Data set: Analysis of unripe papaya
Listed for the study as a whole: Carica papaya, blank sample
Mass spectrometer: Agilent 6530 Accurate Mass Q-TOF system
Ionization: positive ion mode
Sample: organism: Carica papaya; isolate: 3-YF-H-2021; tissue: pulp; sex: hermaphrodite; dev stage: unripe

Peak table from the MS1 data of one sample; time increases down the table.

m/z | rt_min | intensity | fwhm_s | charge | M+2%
180.086 | 6.56 | 1.4e3 | 20 | - | -
223.990 | 6.58 | 1.3e3 | 3 | - | -
232.981 | 6.59 | 1.2e3 | 5 | - | -
182.977 | 6.61 | 1.5e3 | 2 | - | -
203.054 | 6.63 | 1.4e3 | 3 | - | -
182.981 | 6.64 | 2.3e3 | 13 | - | -
223.988 | 6.67 | 1.7e3 | 10 | - | -
158.002 | 6.69 | 2.0e3 | 34 | - | -
382.171 | 6.70 | 1.2e3 | 8 | - | -
153.949 | 6.72 | 1.3e3 | 7 | - | -
129.023 | 6.73 | 1.4e3 | 6 | - | -
66.020 | 6.75 | 1.4e3 | 10 | - | -
140.955 | 6.75 | 1.3e3 | 16 | - | -
152.037 | 6.78 | 1.6e3 | 23 | - | -
129.024 | 6.79 | 1.4e3 | 2 | - | -
232.980 | 6.80 | 1.3e3 | 16 | - | -
128.025 | 6.90 | 1.5e3 | 11 | - | -
223.986 | 6.90 | 1.4e3 | 3 | - | -
153.949 | 6.92 | 1.4e3 | 26 | - | -
130.967 | 6.93 | 1.5e3 | 3 | - | -
153.033 | 6.95 | 1.3e3 | 10 | - | -
223.990 | 6.95 | 1.3e3 | 3 | - | -
182.980 | 6.98 | 1.8e3 | 13 | - | -
130.965 | 6.98 | 1.7e3 | 14 | - | -
232.983 | 6.98 | 1.4e3 | 2 | - | -
175.976 | 6.98 | 1.3e3 | 12 | - | -
129.022 | 6.98 | 1.3e3 | 12 | - | -
203.050 | 6.99 | 1.3e3 | 2 | - | -
128.025 | 6.99 | 1.3e3 | 3 | - | -
152.035 | 7.00 | 1.3e3 | 3 | - | -
128.952 | 7.04 | 1.5e3 | 37 | - | -
129.022 | 7.05 | 1.2e3 | 18 | - | -
157.999 | 7.05 | 2.2e3 | 4 | - | -
152.038 | 7.07 | 1.4e3 | 3 | - | -
143.001 | 7.09 | 2.7e3 | 46 | - | -
151.949 | 7.09 | 2.3e3 | 28 | - | -
128.023 | 7.10 | 1.3e3 | 3 | - | -
182.979 | 7.10 | 1.9e3 | 9 | - | -
203.052 | 7.10 | 1.7e3 | 7 | - | -
128.026 | 7.10 | 1.4e3 | 5 | - | -
152.038 | 7.13 | 1.4e3 | 2 | - | -
133.067 | 7.15 | 1.3e3 | 24 | - | -
158.002 | 7.16 | 2.1e3 | 49 | - | -
182.977 | 7.16 | 1.8e3 | 1 | - | -
153.033 | 7.17 | 1.3e3 | 12 | - | -
182.981 | 7.18 | 1.8e3 | 1 | - | -
128.954 | 7.19 | 1.3e3 | 2 | - | -
128.949 | 7.20 | 1.3e3 | 2 | - | -
152.037 | 7.20 | 1.3e3 | 11 | - | -
142.999 | 7.22 | 2.1e3 | 2 | - | -
203.052 | 7.22 | 1.7e3 | 15 | - | -
203.049 | 7.23 | 1.4e3 | 3 | - | -
153.950 | 7.25 | 1.5e3 | 15 | - | -
182.981 | 7.26 | 1.7e3 | 5 | - | -
128.025 | 7.27 | 1.4e3 | 37 | - | -
232.982 | 7.27 | 1.3e3 | 11 | - | -
128.952 | 7.28 | 1.5e3 | 5 | - | -
130.965 | 7.31 | 1.7e3 | 9 | - | -
182.978 | 7.32 | 1.6e3 | 3 | - | -
223.989 | 7.33 | 1.2e3 | 8 | - | -
129.024 | 7.36 | 1.3e3 | 2 | - | -
180.087 | 7.37 | 1.4e3 | 6 | - | -
140.956 | 7.37 | 1.3e3 | 8 | - | -
223.988 | 7.39 | 1.3e3 | 13 | - | -
149.952 | 7.39 | 3.7e3 | 111 | - | -
151.950 | 7.39 | 2.1e3 | 22 | - | -
97.969 | 7.42 | 3.3e3 | 18 | - | -
128.951 | 7.43 | 1.6e3 | 27 | - | -
143.001 | 7.44 | 2.9e3 | 21 | - | -
182.977 | 7.45 | 1.9e3 | 12 | - | -
152.036 | 7.45 | 1.6e3 | 35 | - | -
232.978 | 7.46 | 1.4e3 | 6 | - | -
153.033 | 7.46 | 1.3e3 | 14 | - | -
121.051 | 7.51 | 3.0e3 | 2 | - | -
129.021 | 7.53 | 1.4e3 | 14 | - | -
182.980 | 7.58 | 1.5e3 | 2 | - | -
175.975 | 7.58 | 1.4e3 | 10 | - | -
153.948 | 7.59 | 1.8e3 | 23 | - | -
203.051 | 7.60 | 1.5e3 | 14 | - | -
130.965 | 7.64 | 2.0e3 | 118 | - | -
129.022 | 7.66 | 1.4e3 | 13 | - | -
232.979 | 7.71 | 1.5e3 | 18 | - | -
203.051 | 7.71 | 1.4e3 | 4 | - | -
203.055 | 7.76 | 1.4e3 | 3 | - | -
140.955 | 7.76 | 1.3e3 | 24 | - | -
143.001 | 7.76 | 3.1e3 | 19 | - | -
151.949 | 7.79 | 2.1e3 | 25 | - | -
203.051 | 7.84 | 1.4e3 | 7 | - | -
128.949 | 7.85 | 1.3e3 | 2 | - | -
153.949 | 7.86 | 1.4e3 | 6 | - | -
128.025 | 7.87 | 1.4e3 | 7 | - | -
223.988 | 7.88 | 1.3e3 | 13 | - | -
128.952 | 7.91 | 1.7e3 | 11 | - | -
158.001 | 7.94 | 2.0e3 | 9 | - | -
153.032 | 7.96 | 1.3e3 | 7 | - | -
203.049 | 7.97 | 1.9e3 | 10 | - | -
152.036 | 7.97 | 1.5e3 | 17 | - | -
143.000 | 7.99 | 2.7e3 | 21 | - | -
133.066 | 8.00 | 1.3e3 | 8 | - | -
232.979 | 8.01 | 1.5e3 | 9 | - | -
182.980 | 8.03 | 1.8e3 | 6 | - | -
175.976 | 8.03 | 1.4e3 | 13 | - | -
158.001 | 8.04 | 1.8e3 | 3 | - | -
223.988 | 8.05 | 1.4e3 | 8 | - | -
185.063 | 8.05 | 1.3e3 | 8 | - | -
158.001 | 8.10 | 1.8e3 | 4 | - | -
153.031 | 8.13 | 1.3e3 | 8 | - | -
142.997 | 8.14 | 2.1e3 | 3 | - | -
223.984 | 8.16 | 1.3e3 | 2 | - | -
128.951 | 8.19 | 1.4e3 | 30 | - | -
223.987 | 8.20 | 1.3e3 | 5 | - | -
182.979 | 8.20 | 1.7e3 | 11 | - | -
140.955 | 8.22 | 1.4e3 | 10 | - | -
203.050 | 8.23 | 1.8e3 | 38 | - | -
158.000 | 8.25 | 1.9e3 | 20 | - | -
142.998 | 8.26 | 2.0e3 | 2 | - | -
122.964 | 8.31 | 2.2e3 | 110 | - | -
175.974 | 8.32 | 1.3e3 | 21 | - | -
185.063 | 8.38 | 1.2e3 | 23 | - | -
140.953 | 8.39 | 1.2e3 | 6 | - | -
182.977 | 8.46 | 1.8e3 | 9 | - | -
152.037 | 8.46 | 1.2e3 | 2 | - | -
175.974 | 8.48 | 1.3e3 | 18 | - | -
129.021 | 8.56 | 1.4e3 | 24 | - | -
128.024 | 8.56 | 1.5e3 | 40 | - | -
182.976 | 8.58 | 1.9e3 | 4 | - | -
129.018 | 8.58 | 1.3e3 | 3 | - | -
152.036 | 8.61 | 1.6e3 | 13 | - | -
133.066 | 8.62 | 1.3e3 | 16 | - | -
182.978 | 8.64 | 2.1e3 | 10 | - | -
151.948 | 8.67 | 2.4e3 | 80 | - | -
223.987 | 8.67 | 1.3e3 | 27 | - | -
143.000 | 8.71 | 2.6e3 | 27 | - | -
153.032 | 8.73 | 1.2e3 | 31 | - | -
223.988 | 8.75 | 1.3e3 | 6 | - | -
185.063 | 8.75 | 1.3e3 | 2 | - | -
223.985 | 8.77 | 1.4e3 | 4 | - | -
182.981 | 8.81 | 1.6e3 | 1 | - | -
152.036 | 8.81 | 1.5e3 | 6 | - | -
158.000 | 8.82 | 2.3e3 | 31 | - | -
140.957 | 8.83 | 1.6e3 | 12 | - | -
182.978 | 8.83 | 1.7e3 | 2 | - | -
223.988 | 8.84 | 1.3e3 | 6 | - | -
232.978 | 8.85 | 1.5e3 | 27 | - | -
203.050 | 8.85 | 1.3e3 | 5 | - | -
152.038 | 8.86 | 1.3e3 | 2 | - | -
129.022 | 8.88 | 1.3e3 | 10 | - | -
152.037 | 8.91 | 1.4e3 | 14 | - | -
223.986 | 8.92 | 1.3e3 | 2 | - | -
143.000 | 8.95 | 2.6e3 | 16 | - | -
232.978 | 8.97 | 1.2e3 | 5 | - | -
140.954 | 8.98 | 1.3e3 | 9 | - | -
128.951 | 8.99 | 1.6e3 | 19 | - | -
143.003 | 9.00 | 2.3e3 | 2 | - | -
182.979 | 9.02 | 1.5e3 | 4 | - | -
143.000 | 9.03 | 2.6e3 | 2 | - | -
232.979 | 9.03 | 1.3e3 | 2 | - | -
143.003 | 9.08 | 2.2e3 | 3 | - | -
153.948 | 9.10 | 1.8e3 | 38 | - | -
140.955 | 9.11 | 1.4e3 | 15 | - | -
490.065 | 9.12 | 2.7e3 | 6 | - | -
170.047 | 9.13 | 1.9e3 | 5 | - | -
175.974 | 9.13 | 1.3e3 | 8 | - | -
128.953 | 9.14 | 1.2e3 | 3 | - | -
180.085 | 9.15 | 1.4e3 | 22 | - | -
463.977 | 9.16 | 1.4e3 | 2 | - | -
352.083 | 9.18 | 1.4e3 | 3 | - | -
232.978 | 9.19 | 1.5e3 | 13 | - | -
128.952 | 9.19 | 1.3e3 | 1 | - | -
331.101 | 9.19 | 1.9e3 | 13 | - | -
314.104 | 9.19 | 1.3e3 | 11 | - | -
490.064 | 9.20 | 2.6e3 | 6 | - | -
433.026 | 9.20 | 2.4e3 | 13 | - | -
504.997 | 9.20 | 1.3e3 | 4 | - | -
410.055 | 9.20 | 1.4e3 | 12 | - | -
474.050 | 9.20 | 1.3e3 | 9 | - | -
122.964 | 9.20 | 2.2e3 | 13 | - | -
170.045 | 9.21 | 2.2e3 | 20 | - | -
91.054 | 9.21 | 2.2e3 | 15 | - | -
448.002 | 9.22 | 3.1e3 | 17 | 1 | -
473.050 | 9.22 | 3.3e3 | 10 | - | -
383.009 | 9.23 | 1.4e3 | 11 | - | -
128.951 | 9.23 | 1.4e3 | 5 | - | -
434.021 | 9.24 | 2.1e3 | 12 | - | -
352.080 | 9.25 | 1.3e3 | 9 | - | -
331.105 | 9.25 | 1.3e3 | 4 | - | -
370.231 | 9.26 | 3.8e3 | 10 | - | -
504.996 | 9.26 | 1.3e3 | 1 | - | -
158.001 | 9.26 | 2.3e3 | 51 | - | -
474.052 | 9.27 | 1.3e3 | 9 | - | -
168.150 | 9.27 | 1.4e3 | 4 | - | -
182.980 | 9.28 | 1.6e3 | 10 | - | -
175.975 | 9.28 | 1.2e3 | 13 | - | -
145.047 | 9.28 | 1.2e3 | 15 | - | -
153.947 | 9.29 | 1.5e3 | 1 | - | -
312.089 | 9.29 | 1.3e3 | 18 | - | -
383.010 | 9.29 | 1.4e3 | 8 | - | -
473.053 | 9.30 | 2.6e3 | 7 | - | -
152.044 | 9.30 | 1.3e3 | 2 | - | -
153.949 | 9.31 | 1.9e3 | 14 | - | -
434.026 | 9.32 | 1.6e3 | 4 | - | -
490.069 | 9.34 | 2.2e3 | 4 | - | -
169.050 | 9.34 | 2.7e3 | 8 | - | -
130.966 | 9.36 | 1.7e3 | 12 | - | -
490.066 | 9.38 | 1.5e3 | 6 | - | -
182.979 | 9.38 | 1.8e3 | 6 | - | -
434.020 | 9.38 | 1.5e3 | 3 | - | -
151.950 | 9.40 | 2.3e3 | 2 | - | -
223.988 | 9.41 | 1.5e3 | 13 | - | -
128.951 | 9.41 | 1.4e3 | 17 | - | -
151.949 | 9.44 | 1.9e3 | 10 | - | -
182.978 | 9.46 | 1.5e3 | 4 | - | -
175.976 | 9.47 | 1.2e3 | 2 | - | -
432.023 | 9.48 | 2.6e3 | 5 | - | -
370.231 | 9.48 | 2.9e3 | 9 | - | -
175.975 | 9.50 | 1.3e3 | 11 | - | -
153.948 | 9.51 | 1.5e3 | 15 | - | -
129.019 | 9.52 | 1.2e3 | 2 | - | -
232.978 | 9.52 | 1.3e3 | 11 | - | -
112.956 | 9.52 | 1.3e3 | 9 | - | -
223.990 | 9.53 | 1.3e3 | 4 | - | -
185.064 | 9.55 | 1.2e3 | 15 | - | -
129.022 | 9.56 | 1.3e3 | 15 | - | -
116.052 | 9.57 | 1.2e3 | 5 | - | -
182.975 | 9.57 | 1.6e3 | 5 | - | -
153.032 | 9.61 | 1.4e3 | 15 | - | -
128.951 | 9.61 | 1.3e3 | 6 | - | -
157.965 | 9.64 | 1.3e3 | 2 | - | -
130.965 | 9.65 | 1.7e3 | 28 | - | -
152.039 | 9.65 | 1.2e3 | 2 | - | -
182.983 | 9.66 | 1.7e3 | 2 | - | -
96.961 | 9.67 | 1.6e3 | 49 | - | -
370.232 | 9.71 | 1.6e3 | 11 | - | -
140.954 | 9.72 | 1.4e3 | 34 | - | -
203.050 | 9.74 | 1.2e3 | 3 | - | -
175.975 | 9.74 | 1.5e3 | 7 | - | -
128.954 | 9.75 | 1.3e3 | 1 | - | -
134.059 | 9.76 | 1.5e3 | 13 | - | -
152.036 | 9.76 | 1.5e3 | 33 | - | -
153.032 | 9.76 | 1.4e3 | 10 | - | -
153.945 | 9.77 | 1.2e3 | 1 | - | -
203.053 | 9.83 | 1.3e3 | 2 | - | -
185.066 | 9.85 | 1.2e3 | 2 | - | -
203.050 | 9.86 | 1.2e3 | 13 | - | -
182.977 | 9.87 | 1.9e3 | 17 | - | -
232.981 | 9.89 | 1.3e3 | 11 | - | -
151.949 | 9.91 | 2.1e3 | 29 | - | -
370.233 | 9.91 | 1.3e3 | 5 | - | -
153.950 | 9.92 | 1.4e3 | 14 | - | -
129.022 | 9.93 | 1.3e3 | 6 | - | -
133.067 | 9.93 | 1.4e3 | 6 | - | -
130.964 | 9.95 | 2.0e3 | 5 | - | -
223.989 | 9.95 | 1.4e3 | 12 | - | -
149.044 | 9.96 | 1.3e3 | 9 | - | -
158.000 | 9.96 | 1.9e3 | 3 | - | -
128.024 | 9.96 | 1.6e3 | 25 | - | -
140.958 | 9.98 | 1.6e3 | 4 | - | -
153.034 | 9.98 | 1.3e3 | 6 | - | -
151.950 | 9.99 | 2.1e3 | 4 | - | -
232.979 | 9.99 | 1.3e3 | 14 | - | -
128.025 | 10.03 | 1.3e3 | 4 | - | -
96.962 | 10.03 | 1.7e3 | 16 | - | -
223.986 | 10.08 | 1.3e3 | 7 | - | -
182.975 | 10.08 | 1.8e3 | 2 | - | -
152.034 | 10.08 | 1.2e3 | 1 | - | -
143.001 | 10.09 | 2.7e3 | 63 | - | -
185.064 | 10.10 | 1.3e3 | 7 | - | -
112.006 | 10.12 | 3.2e3 | 351 | - | -
96.959 | 10.12 | 1.3e3 | 1 | - | -
182.978 | 10.13 | 1.8e3 | 10 | - | -
128.952 | 10.15 | 1.5e3 | 30 | - | -
157.965 | 10.18 | 1.2e3 | 5 | - | -
130.965 | 10.19 | 2.1e3 | 15 | - | -
153.948 | 10.19 | 1.7e3 | 6 | - | -
175.977 | 10.20 | 1.3e3 | 3 | - | -
140.954 | 10.21 | 1.2e3 | 4 | - | -
128.953 | 10.22 | 1.4e3 | 4 | - | -
143.002 | 10.23 | 3.2e3 | 7 | - | -
140.957 | 10.27 | 1.3e3 | 4 | - | -
116.051 | 10.30 | 1.3e3 | 2 | - | -
232.980 | 10.32 | 1.4e3 | 12 | - | -
152.037 | 10.34 | 1.5e3 | 21 | - | -
96.962 | 10.35 | 1.8e3 | 12 | - | -
182.980 | 10.35 | 1.7e3 | 3 | - | -
142.960 | 10.37 | 1.2e3 | 8 | - | -
223.988 | 10.39 | 1.3e3 | 11 | - | -
182.983 | 10.41 | 1.8e3 | 1 | - | -
153.032 | 10.41 | 1.3e3 | 15 | - | -
128.951 | 10.45 | 1.8e3 | 18 | - | -
158.001 | 10.48 | 2.8e3 | 6 | - | -
232.979 | 10.49 | 1.3e3 | 27 | - | -
111.009 | 10.56 | 2.8e3 | 217 | - | -
128.025 | 10.56 | 1.5e3 | 36 | - | -
140.956 | 10.56 | 1.7e3 | 6 | - | -
152.036 | 10.57 | 1.5e3 | 12 | - | -
153.949 | 10.58 | 1.5e3 | 40 | - | -
158.002 | 10.60 | 1.6e3 | 2 | - | -
157.999 | 10.60 | 1.5e3 | 3 | - | -
223.986 | 10.61 | 1.2e3 | 4 | - | -
185.061 | 10.61 | 1.3e3 | 1 | - | -
128.951 | 10.66 | 1.4e3 | 7 | - | -
143.001 | 10.67 | 2.8e3 | 64 | - | -
142.960 | 10.67 | 1.4e3 | 5 | - | -
158.001 | 10.68 | 2.1e3 | 9 | - | -
153.033 | 10.69 | 1.3e3 | 8 | - | -
128.023 | 10.73 | 1.6e3 | 4 | - | -
203.051 | 10.73 | 1.3e3 | 14 | - | -
140.957 | 10.75 | 1.6e3 | 3 | - | -
223.989 | 10.76 | 1.7e3 | 27 | - | -
140.955 | 10.77 | 1.4e3 | 2 | - | -
175.976 | 10.77 | 1.3e3 | 23 | - | -
158.003 | 10.78 | 1.7e3 | 3 | - | -
128.024 | 10.79 | 1.4e3 | 2 | - | -
153.033 | 10.81 | 1.4e3 | 10 | - | -
128.027 | 10.81 | 1.4e3 | 8 | - | -
158.001 | 10.83 | 2.2e3 | 27 | - | -
182.979 | 10.83 | 2.1e3 | 25 | - | -
140.955 | 10.84 | 1.4e3 | 8 | - | -
128.024 | 10.90 | 1.7e3 | 9 | - | -
130.966 | 10.94 | 2.0e3 | 68 | - | -
151.949 | 10.97 | 2.2e3 | 59 | - | -
128.952 | 10.99 | 1.3e3 | 15 | - | -
68.983 | 10.99 | 1.3e3 | 30 | - | -
232.980 | 11.01 | 1.6e3 | 21 | - | -
140.955 | 11.01 | 1.3e3 | 3 | - | -
153.032 | 11.01 | 1.3e3 | 5 | - | -
152.037 | 11.02 | 1.6e3 | 27 | - | -
182.980 | 11.04 | 2.0e3 | 14 | - | -
203.053 | 11.04 | 1.7e3 | 6 | - | -
140.959 | 11.05 | 1.2e3 | 2 | - | -
129.022 | 11.06 | 1.4e3 | 26 | - | -
128.025 | 11.07 | 1.5e3 | 9 | - | -
182.981 | 11.10 | 1.7e3 | 2 | - | -
140.955 | 11.11 | 1.6e3 | 4 | - | -
203.050 | 11.14 | 1.3e3 | 5 | - | -
175.975 | 11.14 | 1.2e3 | 4 | - | -
128.025 | 11.16 | 1.5e3 | 12 | - | -
153.949 | 11.17 | 1.5e3 | 35 | - | -
152.037 | 11.17 | 1.5e3 | 9 | - | -
149.952 | 11.18 | 3.8e3 | 252 | - | -
151.950 | 11.19 | 2.3e3 | 12 | - | -
185.064 | 11.19 | 1.3e3 | 29 | - | -
203.052 | 11.24 | 1.3e3 | 13 | - | -
129.022 | 11.26 | 1.4e3 | 14 | - | -
140.954 | 11.27 | 1.5e3 | 4 | - | -
149.044 | 11.28 | 1.3e3 | 10 | - | -
232.977 | 11.29 | 1.2e3 | 3 | - | -
128.951 | 11.29 | 1.5e3 | 26 | - | -
182.981 | 11.32 | 1.7e3 | 3 | - | -
232.980 | 11.33 | 1.6e3 | 3 | - | -
152.035 | 11.35 | 1.4e3 | 7 | - | -
175.975 | 11.35 | 1.3e3 | 21 | - | -
223.989 | 11.36 | 1.3e3 | 4 | - | -
232.978 | 11.36 | 1.3e3 | 6 | - | -
151.951 | 11.37 | 1.8e3 | 5 | - | -
223.985 | 11.37 | 1.2e3 | 9 | - | -
182.978 | 11.38 | 2.0e3 | 5 | - | -
130.965 | 11.40 | 1.9e3 | 70 | - | -
153.033 | 11.40 | 1.4e3 | 31 | - | -
158.000 | 11.43 | 1.9e3 | 12 | - | -
152.035 | 11.43 | 1.6e3 | 10 | - | -
203.049 | 11.45 | 1.2e3 | 5 | - | -
140.955 | 11.46 | 1.4e3 | 19 | - | -
232.977 | 11.48 | 1.4e3 | 5 | - | -
153.029 | 11.48 | 1.3e3 | 4 | - | -
96.963 | 11.49 | 1.7e3 | 2 | - | -
140.952 | 11.49 | 1.5e3 | 4 | - | -
121.051 | 11.50 | 2.7e3 | 1 | - | -
158.003 | 11.50 | 1.9e3 | 2 | - | -
129.024 | 11.50 | 1.4e3 | 3 | - | -
143.001 | 11.51 | 3.1e3 | 21 | - | -
182.978 | 11.51 | 2.1e3 | 4 | - | -
128.025 | 11.52 | 1.5e3 | 12 | - | -
153.950 | 11.52 | 1.5e3 | 6 | - | -
153.946 | 11.53 | 1.3e3 | 2 | - | -
152.037 | 11.54 | 1.5e3 | 7 | - | -
129.020 | 11.54 | 1.3e3 | 5 | - | -
151.949 | 11.54 | 2.2e3 | 27 | - | -
133.068 | 11.56 | 1.3e3 | 6 | - | -
223.989 | 11.56 | 1.2e3 | 8 | - | -
128.028 | 11.59 | 1.3e3 | 5 | - | -
140.960 | 11.59 | 1.2e3 | 3 | - | -
182.981 | 11.60 | 1.8e3 | 3 | - | -
112.006 | 11.61 | 2.8e3 | 116 | - | -
128.953 | 11.61 | 1.3e3 | 3 | - | -
66.019 | 11.61 | 1.4e3 | 8 | - | -
157.999 | 11.62 | 1.7e3 | 7 | - | -
129.024 | 11.62 | 1.4e3 | 4 | - | -
153.034 | 11.64 | 1.3e3 | 4 | - | -
152.036 | 11.66 | 1.7e3 | 33 | - | -
175.975 | 11.66 | 1.5e3 | 13 | - | -
157.964 | 11.66 | 1.3e3 | 3 | - | -
153.031 | 11.66 | 1.2e3 | 13 | - | -
116.052 | 11.67 | 1.7e3 | 30 | - | -
232.978 | 11.67 | 1.5e3 | 5 | - | -
182.978 | 11.67 | 1.6e3 | 2 | - | -
158.002 | 11.71 | 1.9e3 | 15 | - | -
186.958 | 11.71 | 1.2e3 | 5 | - | -
140.954 | 11.72 | 1.7e3 | 18 | - | -
168.049 | 11.73 | 3.9e3 | 128 | - | -
